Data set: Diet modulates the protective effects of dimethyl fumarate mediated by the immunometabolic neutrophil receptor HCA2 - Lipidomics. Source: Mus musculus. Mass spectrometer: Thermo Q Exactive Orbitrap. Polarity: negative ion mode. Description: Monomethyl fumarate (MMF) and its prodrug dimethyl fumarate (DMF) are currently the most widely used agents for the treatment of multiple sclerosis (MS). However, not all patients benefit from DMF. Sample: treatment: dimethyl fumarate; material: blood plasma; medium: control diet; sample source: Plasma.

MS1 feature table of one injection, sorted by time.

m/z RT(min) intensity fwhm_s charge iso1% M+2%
1086.8104 19.42 3.8e4 30 - - -
1068.7962 19.42 3.4e4 65 - - -
806.8795 19.47 2.3e5 91 - - -
942.8550 19.47 1.5e5 71 - - -
1018.8218 19.47 1.5e5 30 1 55 23
766.8634 19.47 7.1e4 76 - - -
793.8678 19.47 6.0e4 55 - - -
768.9029 19.47 5.4e4 134 - - -
714.9302 19.47 4.8e4 73 - - -
877.8414 19.47 4.4e4 73 - - -
694.8659 19.47 4.3e4 121 - - -
1064.8150 19.52 9.8e4 99 1 22 -
716.8446 19.52 6.0e4 74 - - -
1132.8015 19.52 5.8e4 76 1 29 -
1117.8926 19.52 5.0e4 23 1 71 -
904.8798 19.52 4.2e4 68 - - -
1010.8430 19.56 1.1e5 87 - - -
752.9058 19.56 6.8e4 80 - - -
809.8545 19.56 4.9e4 115 1 43 -
905.0671 19.56 4.3e4 76 1 32 -
850.9053 19.56 4.1e4 71 - - -
1200.7900 19.56 3.9e4 70 - - -
758.8728 19.56 3.9e4 90 - - -
945.8286 19.56 3.8e4 73 - - -
916.8563 19.56 3.8e4 73 - - -
792.8636 19.61 4.3e5 73 - - -
860.8515 19.61 2.9e5 73 1 15 -
874.8672 19.61 1.9e5 71 1 17 6
996.8269 19.61 1.5e5 74 1 21 -
782.8347 19.61 1.5e5 73 1 14 34
673.8788 19.61 8.4e4 101 - - -
820.8945 19.61 7.3e4 55 - - -
888.8824 19.61 6.6e4 55 - - -
994.8239 19.61 4.8e4 16 1 65 -
1146.8186 19.61 4.8e4 71 - - -
902.8406 19.61 4.8e4 71 - - -
852.8200 19.61 4.3e4 71 - - -
970.8283 19.61 3.5e4 73 1 41 -
724.8759 19.64 5.8e5 87 1 13 5
738.8912 19.64 2.9e5 98 1 14 5
928.8395 19.64 2.2e5 71 1 21 9
714.8468 19.64 1.9e5 72 - - -
850.8225 19.64 1.1e5 73 - - -
918.8110 19.64 9.1e4 88 1 18 39
698.8757 19.64 8.7e4 74 - - -
796.8503 19.64 8.5e4 71 - - -
728.8626 19.64 8.4e4 87 - - -
1078.8309 19.64 7.8e4 70 1 22 -
700.9145 19.64 7.4e4 129 1 21 -
932.8267 19.64 7.1e4 71 1 20 -
864.8384 19.64 6.5e4 71 - - -
741.8670 19.64 6.4e4 136 1 37 -
956.8712 19.64 6.0e4 70 - - -
834.8521 19.64 5.8e4 71 1 31 -
1000.8137 19.64 5.7e4 68 - - -
837.0787 19.64 5.6e4 100 - - -
671.9068 19.64 4.8e4 80 1 36 -
830.8422 19.64 4.8e4 89 - - -
782.9167 19.64 4.4e4 88 - - -
646.9420 19.64 4.4e4 96 - - -
780.8791 19.64 4.2e4 64 - - -
1054.7850 19.64 4.1e4 101 - - -
636.8306 19.64 4.1e4 56 - - -
807.8838 19.64 4.0e4 55 1 44 -
1024.8601 19.64 3.9e4 76 - - -
898.8305 19.64 3.9e4 87 - - -
918.8926 19.64 3.5e4 64 - - -
862.6866 19.69 7.7e4 10 - - -
762.8534 19.69 4.3e4 72 - - -
782.7275 19.69 3.7e4 10 - - -
568.8411 19.73 4.3e4 64 - - -
1014.7448 19.73 3.9e4 10 1 69 -
670.9034 19.77 3.7e5 96 - - -
578.8704 19.77 2.5e5 83 - - -
646.8588 19.77 2.4e5 96 1 10 29
605.8908 19.77 1.0e5 135 1 17 -
630.8876 19.77 9.6e4 78 - - -
564.9378 19.77 9.0e4 80 - - -
684.9182 19.77 8.1e4 80 - - -
580.8675 19.77 8.0e4 81 - - -
769.0902 19.77 6.1e4 83 1 29 -
590.9039 19.77 5.3e4 78 - - -
1167.9071 19.77 4.7e4 24 1 85 -
712.8917 19.77 4.3e4 74 - - -
687.8940 19.77 3.9e4 76 - - -
578.9537 19.77 3.9e4 78 - - -
619.9062 19.77 3.9e4 135 - - -
469.9138 19.77 3.8e4 80 - - -
595.8611 19.77 3.5e4 56 - - -
604.8726 19.77 3.4e4 101 - - -
704.8192 19.77 3.4e4 70 - - -
558.8881 19.77 3.4e4 81 - - -
602.9149 19.81 5.0e5 81 1 11 -
316.9480 19.81 1.7e5 78 - - -
384.9359 19.81 1.7e5 78 - - -
616.9303 19.81 1.0e5 78 - - -
537.9018 19.81 9.9e4 80 - - -
632.9264 19.81 9.9e4 109 - - -
660.8744 19.81 9.2e4 94 - - -
496.9502 19.81 6.2e4 81 - - -
562.8996 19.81 5.3e4 78 - - -
565.5582 19.81 3.7e4 148 1 43 -
551.9176 19.81 3.7e4 80 - - -
582.8829 19.81 3.5e4 137 - - -
533.5310 19.86 4.9e4 11 - - -
522.9156 19.86 3.9e4 81 - - -
466.9388 19.90 1.6e5 89 - - -
1044.8389 19.90 9.0e4 52 1 73 -
1070.8528 19.90 5.7e4 13 1 66 -
1118.9220 19.99 4.2e4 11 - - -
1066.8894 20.04 8.7e4 11 - - -
1067.8800 20.04 7.7e4 22 - - -
1046.8533 20.04 6.4e4 22 1 66 26
1161.8811 20.04 5.4e4 25 1 71 -
1229.8669 20.04 3.8e4 25 1 64 -
1093.8939 20.08 1.7e5 28 1 69 -
686.4262 20.08 1.5e5 11 1 40 -
676.3972 20.08 1.4e5 11 1 48 40
592.8860 20.08 9.2e4 81 - - -
704.4285 20.08 7.9e4 11 1 46 42
1255.8803 20.08 5.3e4 22 1 66 29
666.3688 20.08 5.0e4 17 - - -
796.7416 20.08 5.0e4 11 1 52 -
732.4600 20.08 4.6e4 14 - - -
648.3658 20.08 4.6e4 11 - - -
398.9514 20.08 3.9e4 81 - - -
700.4430 20.08 3.9e4 14 - - -
700.4783 20.08 3.8e4 25 - - -
1323.8677 20.08 3.8e4 19 1 70 38
1119.9071 20.13 2.8e5 25 1 70 26
1187.8950 20.13 7.1e4 25 1 91 -
521.9144 20.18 9.2e4 78 - - -
512.8792 20.18 6.6e4 75 - - -
1068.8812 20.18 5.2e4 22 1 31 -
453.9270 20.18 3.6e4 66 - - -
1002.8519 20.23 2.2e5 11 1 70 -
589.9024 20.23 1.1e5 81 - - -
1145.9221 20.23 3.6e4 22 1 65 -
1080.9052 20.27 5.3e4 8 - - -
972.8631 20.27 4.9e4 20 - - -
1390.0517 20.36 1.1e5 16 1 78 35
925.7515 20.36 6.2e4 8 - - -
978.8506 20.41 5.2e5 10 1 70 26
593.5886 20.41 4.9e4 70 1 40 -
1081.8947 20.41 4.6e4 21 1 67 -
952.8357 20.45 2.0e5 13 1 73 -
1107.9070 20.45 6.8e4 27 1 70 -
954.8502 20.49 2.8e5 16 1 59 -
1094.9222 20.49 1.2e5 11 - - -
944.8168 20.49 4.1e4 11 - - -
724.8737 20.54 4.6e5 14 1 13 -
452.9230 20.54 3.7e5 22 - - -
670.9018 20.54 3.2e5 17 1 12 -
792.8612 20.54 2.8e5 14 1 14 -
928.8361 20.54 2.6e5 16 1 39 -
646.8572 20.54 2.1e5 17 1 11 32
860.8490 20.54 1.8e5 14 1 16 -
806.8769 20.54 1.7e5 14 - - -
714.8446 20.54 1.5e5 17 - - -
378.1536 20.54 1.5e5 70 1 35 8
874.8646 20.54 1.2e5 17 - - -
990.8512 20.54 1.0e5 11 1 68 35
605.8888 20.54 1.0e5 14 - - -
633.1138 20.54 1.0e5 19 1 24 -
537.9009 20.54 9.5e4 17 - - -
632.9246 20.54 8.8e4 20 - - -
996.8213 20.54 8.6e4 17 - - -
918.8073 20.54 7.3e4 14 1 33 39
728.8604 20.54 7.2e4 14 - - -
698.8737 20.54 6.8e4 14 - - -
684.9171 20.54 6.6e4 14 - - -
752.9045 20.54 5.7e4 14 - - -
311.2023 20.54 5.5e4 190 - - -
741.8637 20.54 5.0e4 14 - - -
837.0763 20.54 4.7e4 14 - - -
1427.9953 20.54 4.5e4 19 1 79 -
766.8602 20.54 4.5e4 14 - - -
469.9130 20.54 4.4e4 20 - - -
1000.8097 20.54 4.1e4 17 - - -
768.8996 20.54 4.0e4 14 - - -
694.8628 20.54 3.8e4 14 - - -
888.8804 20.54 3.5e4 20 - - -
1454.0076 20.54 3.4e4 24 1 68 -
662.8702 20.54 3.4e4 14 - - -
1121.9217 20.58 7.0e5 22 1 76 -
656.8861 20.58 6.7e5 14 1 11 4
602.9140 20.58 4.7e5 19 1 12 5
534.9263 20.58 4.1e5 19 1 10 -
578.8695 20.58 2.6e5 17 1 10 37
738.8894 20.58 2.2e5 14 1 15 -
1189.9089 20.58 2.0e5 22 1 80 -
510.8816 20.58 2.0e5 19 - - -
1257.8954 20.58 1.1e5 20 1 80 -
339.2004 20.58 1.1e5 382 1 22 -
565.1264 20.58 1.0e5 86 1 25 -
497.1388 20.58 1.0e5 97 1 25 -
782.8325 20.58 1.0e5 14 - - -
1325.8825 20.58 9.7e4 17 1 85 28
592.8851 20.58 9.1e4 17 - - -
564.9369 20.58 8.7e4 19 - - -
1393.8696 20.58 8.3e4 17 1 77 37
630.8864 20.58 7.2e4 14 - - -
850.8202 20.58 7.2e4 17 - - -
701.1014 20.58 7.2e4 19 1 31 -
1299.8670 20.58 7.0e4 20 1 67 30
660.8730 20.58 6.9e4 17 - - -
524.8974 20.58 6.9e4 19 - - -
548.9421 20.58 6.5e4 19 - - -
1461.8579 20.58 6.5e4 17 1 78 36
512.8787 20.58 6.4e4 17 - - -
673.8766 20.58 6.3e4 14 1 22 -
700.9121 20.58 5.7e4 14 - - -
442.8942 20.58 5.5e4 19 - - -
769.0891 20.58 5.4e4 19 - - -
796.8474 20.58 5.3e4 17 - - -
716.8427 20.58 4.8e4 14 - - -
1529.8451 20.58 4.8e4 17 1 87 -
820.8925 20.58 4.4e4 14 - - -
945.8277 20.58 4.0e4 14 - - -
834.8497 20.58 3.8e4 14 - - -
568.8404 20.58 3.7e4 20 - - -
1597.8330 20.58 3.7e4 11 1 74 -
619.9045 20.58 3.7e4 20 - - -
646.9400 20.58 3.7e4 14 - - -
1503.8316 20.58 3.6e4 14 1 71 -
809.8514 20.58 3.4e4 14 - - -
1163.8931 20.63 1.5e5 25 1 71 28
1231.8802 20.63 8.9e4 20 1 65 26
429.1509 20.63 8.1e4 119 - - -
1033.8459 20.63 7.2e4 11 1 67 -
1367.8541 20.63 5.9e4 14 1 72 29
351.1346 20.63 4.6e4 90 - - -
1435.8422 20.63 4.4e4 14 1 86 -
948.8626 20.63 4.2e4 12 1 64 -
551.9166 20.63 3.4e4 20 - - -
1095.9063 20.68 4.9e5 25 1 70 26
966.8509 20.68 2.0e5 14 1 73 -
704.4277 20.68 7.7e4 20 1 48 39
714.4568 20.68 7.4e4 22 1 48 -
666.3677 20.68 5.2e4 14 - - -
742.4885 20.68 5.1e4 20 1 49 -
694.3992 20.68 4.9e4 17 1 48 87
1147.9367 20.68 4.6e4 31 1 83 -
732.4587 20.68 3.9e4 20 - - -
648.3650 20.68 3.7e4 22 1 52 -
293.1758 20.73 2.1e5 112 1 20 -
857.6760 20.73 1.0e5 11 1 60 -
1069.8899 20.73 8.0e4 22 1 69 -
859.6903 20.73 5.5e4 11 - - -
438.0981 20.73 4.8e4 19 - - -
428.0694 20.73 3.7e4 44 - - -
607.6043 20.73 3.5e4 82 - - -
1053.8859 20.77 2.4e5 11 1 77 29
1004.8660 20.77 1.8e5 13 1 66 -
942.8513 20.77 1.3e5 36 1 50 -
352.8534 20.77 4.2e4 14 - - -
297.1531 20.77 3.7e4 200 - - -
930.8506 20.81 2.3e5 19 1 61 -
980.8665 20.86 5.9e5 16 1 69 27
904.8354 20.86 8.3e4 16 1 65 -
602.9138 20.90 4.6e5 11 1 13 -
534.9261 20.90 3.4e5 14 - - -
578.8694 20.90 2.9e5 11 1 9 32
325.1847 20.90 1.9e5 339 - - -
510.8816 20.90 1.9e5 11 - - -
384.9354 20.90 1.4e5 14 - - -
537.9009 20.90 9.6e4 11 - - -
616.9294 20.90 9.5e4 11 - - -
632.9247 20.90 8.8e4 11 - - -
564.9366 20.90 8.5e4 11 - - -
605.8886 20.90 8.3e4 11 - - -
701.1014 20.90 7.9e4 11 - - -
648.8544 20.90 7.7e4 11 - - -
630.8865 20.90 6.9e4 14 - - -
524.8973 20.90 6.8e4 11 - - -
769.0889 20.90 6.5e4 11 - - -
673.8764 20.90 6.4e4 14 - - -
512.8784 20.90 6.4e4 11 - - -
970.8353 20.90 6.2e4 11 - - -
548.9419 20.90 5.5e4 14 - - -
837.0767 20.90 5.3e4 14 - - -
442.8942 20.90 4.7e4 11 - - -
1177.9089 20.90 4.5e4 17 1 69 32
519.1497 20.90 4.0e4 119 - - -
393.1721 20.90 3.7e4 119 - - -
409.3115 20.90 3.7e4 174 - - -
1000.8111 20.90 3.5e4 11 - - -
656.8861 20.94 7.1e5 11 1 10 5
724.8737 20.94 4.9e5 11 1 11 -
956.8668 20.94 4.0e5 14 1 59 -
792.8613 20.94 3.2e5 9 1 12 -
670.9017 20.94 3.1e5 11 - - -
646.8572 20.94 2.4e5 11 - - -
738.8894 20.94 2.3e5 11 - - -
860.8495 20.94 1.9e5 11 - - -
806.8769 20.94 1.7e5 11 - - -
714.8448 20.94 1.6e5 11 - - -
874.8647 20.94 1.2e5 14 - - -
782.8321 20.94 1.2e5 14 - - -
592.8851 20.94 1.0e5 11 - - -
996.8242 20.94 9.0e4 14 - - -
660.8730 20.94 8.8e4 11 - - -
728.8604 20.94 8.2e4 14 - - -
850.8207 20.94 7.7e4 11 - - -
796.8480 20.94 7.2e4 14 - - -
698.8737 20.94 6.8e4 11 - - -
1010.8397 20.94 6.7e4 14 - - -
918.8084 20.94 6.6e4 14 - - -
684.9166 20.94 6.6e4 11 - - -
700.9120 20.94 6.4e4 9 - - -
752.9048 20.94 6.3e4 11 - - -
1064.8127 20.94 6.0e4 11 - - -
716.8425 20.94 5.9e4 11 - - -
741.8647 20.94 5.5e4 14 - - -
864.8361 20.94 5.4e4 11 - - -
946.8351 20.94 5.4e4 14 1 81 -
562.8986 20.94 5.3e4 14 - - -
568.8408 20.94 5.2e4 11 - - -
1078.8280 20.94 5.1e4 14 - - -
766.8614 20.94 5.0e4 11 - - -
986.7959 20.94 4.9e4 14 - - -
820.8925 20.94 4.8e4 11 - - -
621.6198 20.94 4.7e4 80 1 53 -
784.8308 20.94 4.4e4 9 - - -
636.8290 20.94 4.4e4 17 - - -
646.9403 20.94 4.3e4 9 - - -
619.9044 20.94 4.1e4 19 - - -
973.8571 20.94 3.9e4 14 - - -
1054.7817 20.94 3.7e4 14 - - -
780.8768 20.94 3.6e4 11 - - -
1109.9217 21.00 1.6e5 22 1 73 -
918.8505 21.00 1.2e5 12 - - -
944.8651 21.00 8.7e4 22 1 72 -
1083.9055 21.00 6.2e4 22 1 74 -
994.8820 21.00 4.9e4 14 1 77 -
635.6353 21.00 4.7e4 66 1 43 -
575.5771 21.00 3.7e4 14 - - -
903.7670 21.05 5.2e4 14 1 58 -
1149.9514 21.05 5.0e4 25 1 69 -
589.5932 21.05 3.8e4 11 1 39 -
1191.9239 21.09 1.4e5 17 1 76 26
1259.9103 21.09 7.0e4 20 1 69 31
1327.8973 21.09 4.6e4 25 1 78 30
1123.9365 21.14 6.0e5 25 1 75 27
1418.1013 21.14 8.0e4 14 1 105 54
1395.8836 21.14 3.9e4 17 1 68 -
932.8659 21.18 2.6e5 14 1 63 22
958.8803 21.18 2.2e5 25 1 66 -
1097.9205 21.18 1.8e5 22 1 74 24
527.4469 21.18 4.1e4 17 - - -
717.5832 21.23 7.2e4 8 - - -
946.8815 21.32 6.2e4 17 1 76 -
649.6511 21.32 4.8e4 64 1 47 -
663.6668 21.37 3.4e4 80 1 56 -
656.8862 21.41 2.0e5 11 1 12 -
1486.1639 21.41 1.9e5 17 1 104 59
724.8738 21.41 1.3e5 8 - - -
578.8695 21.41 1.1e5 11 - - -
670.9019 21.41 9.6e4 11 1 14 -
510.8816 21.41 9.0e4 11 - - -
792.8612 21.41 8.7e4 8 - - -
378.1536 21.41 8.1e4 8 - - -
960.8945 21.41 8.0e4 31 1 64 27
497.1388 21.41 7.9e4 11 1 20 -
738.8896 21.41 7.2e4 11 - - -
565.1260 21.41 6.6e4 11 - - -
429.1507 21.41 6.6e4 14 - - -
646.8575 21.41 6.4e4 8 - - -
860.8492 21.41 5.8e4 8 - - -
1111.9367 21.41 5.6e4 30 1 76 23
806.8772 21.41 5.2e4 8 - - -
589.9014 21.41 5.2e4 11 - - -
714.8448 21.41 5.2e4 8 - - -
633.1141 21.41 4.9e4 8 - - -
592.8851 21.41 3.9e4 11 - - -
379.1563 21.41 3.8e4 14 - - -
928.8361 21.41 3.8e4 8 - - -
942.8523 21.41 3.6e4 14 - - -
351.1346 21.41 3.5e4 14 - - -
874.8651 21.41 3.4e4 14 - - -
1126.9561 21.65 6.0e4 22 1 37 -
677.6825 21.65 4.8e4 55 1 46 -
311.1692 21.69 1.1e5 348 - - -
429.1511 21.69 7.2e4 14 1 21 -
705.7140 21.69 3.5e4 70 1 51 -
520.9109 21.74 7.0e5 11 1 9 3
656.8869 21.74 5.3e5 11 1 10 -
724.8745 21.74 3.5e5 11 1 12 -
602.9146 21.74 3.3e5 11 1 11 -
534.9267 21.74 2.6e5 11 1 13 -
670.9026 21.74 2.2e5 11 1 13 -
578.8701 21.74 2.1e5 11 - - -
792.8620 21.74 2.0e5 11 - - -
738.8902 21.74 1.8e5 11 - - -
510.8821 21.74 1.7e5 11 - - -
646.8580 21.74 1.7e5 11 - - -
1554.2282 21.74 1.5e5 14 1 107 65
714.8456 21.74 1.4e5 11 - - -
860.8503 21.74 1.3e5 11 - - -
806.8777 21.74 1.2e5 11 - - -
